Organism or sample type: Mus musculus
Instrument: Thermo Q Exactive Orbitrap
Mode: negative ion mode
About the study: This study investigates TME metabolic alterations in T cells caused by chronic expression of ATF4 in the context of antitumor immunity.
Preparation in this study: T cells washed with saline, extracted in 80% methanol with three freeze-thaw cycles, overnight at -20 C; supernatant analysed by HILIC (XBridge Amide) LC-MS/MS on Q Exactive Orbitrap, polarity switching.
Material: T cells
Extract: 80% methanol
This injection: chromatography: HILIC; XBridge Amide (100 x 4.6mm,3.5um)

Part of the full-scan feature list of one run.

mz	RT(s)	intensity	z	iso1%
89.047	93	1.8e5	-	-
89.996	95	1.7e5	-	-
135.020	95	1.6e5	-	-
130.126	95	1.4e5	-	-
136.892	95	1.4e5	-	-
187.042	95	1.1e5	-	-
130.104	95	9.4e4	-	-
72.993	95	7.3e4	-	-
130.075	95	6.1e4	-	-
156.001	95	4.5e4	-	-
159.077	95	4.4e4	-	-
124.003	95	3.3e4	-	-
195.087	95	3.3e4	-	-
156.030	95	2.6e4	-	-
134.895	97	3.6e5	-	-
253.093	97	1.8e5	-	-
130.047	97	1.7e5	-	-
146.025	97	1.6e5	-	-
144.041	97	1.6e5	-	-
116.067	97	1.3e5	-	-
191.056	97	1.2e5	-	-
221.067	97	1.2e5	-	-
89.015	97	1.1e5	-	-
130.071	97	1.1e5	-	-
126.056	97	9.7e4	-	-
174.056	97	9.6e4	-	-
172.958	97	9.2e4	-	-
127.040	97	8.6e4	-	-
160.040	97	8.3e4	-	-
127.015	97	7.4e4	-	-
117.069	97	6.7e4	-	-
295.140	97	6.5e4	-	-
100.040	97	6.4e4	-	-
167.046	97	6.4e4	-	-
227.082	97	6.2e4	-	-
135.012	97	6.1e4	-	-
159.103	97	6.0e4	-	-
139.015	97	5.6e4	-	-
116.038	97	5.0e4	-	-
227.104	97	4.9e4	-	-
181.098	97	4.8e4	-	-
99.045	97	4.6e4	-	-
135.895	97	4.5e4	-	-
157.098	97	4.3e4	-	-
178.051	97	3.7e4	-	-
217.119	97	3.6e4	-	-
129.092	97	3.6e4	-	-
138.056	97	3.4e4	-	-
195.077	97	3.2e4	-	-
167.878	97	2.5e4	-	-
127.051	98	3.4e5	-	-
131.084	98	1.8e5	-	-
89.002	98	1.7e5	-	-
161.045	98	1.6e5	-	-
104.035	98	1.4e5	-	-
71.014	98	1.4e5	-	-
143.035	98	1.2e5	-	-
169.098	98	1.2e5	-	-
100.004	98	1.2e5	-	-
147.045	98	1.1e5	-	-
193.098	98	1.1e5	-	-
190.051	98	1.1e5	-	-
155.046	98	1.1e5	-	-
155.083	98	1.1e5	-	-
129.019	98	9.0e4	-	-
169.062	98	8.8e4	-	-
126.020	98	8.5e4	-	-
141.067	98	7.3e4	-	-
154.051	98	6.8e4	-	-
153.031	98	6.2e4	-	-
201.124	98	5.8e4	-	-
94.030	98	4.9e4	-	-
127.997	98	4.7e4	-	-
179.082	98	4.7e4	-	-
214.049	98	4.6e4	-	-
126.039	98	4.2e4	-	-
108.045	98	4.0e4	-	-
113.061	98	3.9e4	-	-
196.843	98	3.9e4	-	-
155.071	98	3.8e4	-	-
151.023	98	3.6e4	-	-
118.023	98	3.3e4	-	-
199.073	98	3.3e4	-	-
206.082	98	3.1e4	-	-
144.030	98	2.9e4	-	-
115.015	98	2.8e4	-	-
227.165	98	2.7e4	-	-
213.149	98	2.6e4	-	-
311.296	98	2.5e4	-	-
162.020	98	2.4e4	-	-
151.061	100	4.0e5	-	-
130.091	100	3.7e5	-	-
91.030	100	3.6e5	-	-
130.041	100	3.1e5	-	-
97.041	100	3.0e5	-	-
128.072	100	2.8e5	-	-
95.025	100	2.8e5	-	-
126.905	100	2.7e5	-	-
137.036	100	2.4e5	-	-
139.051	100	2.3e5	-	-
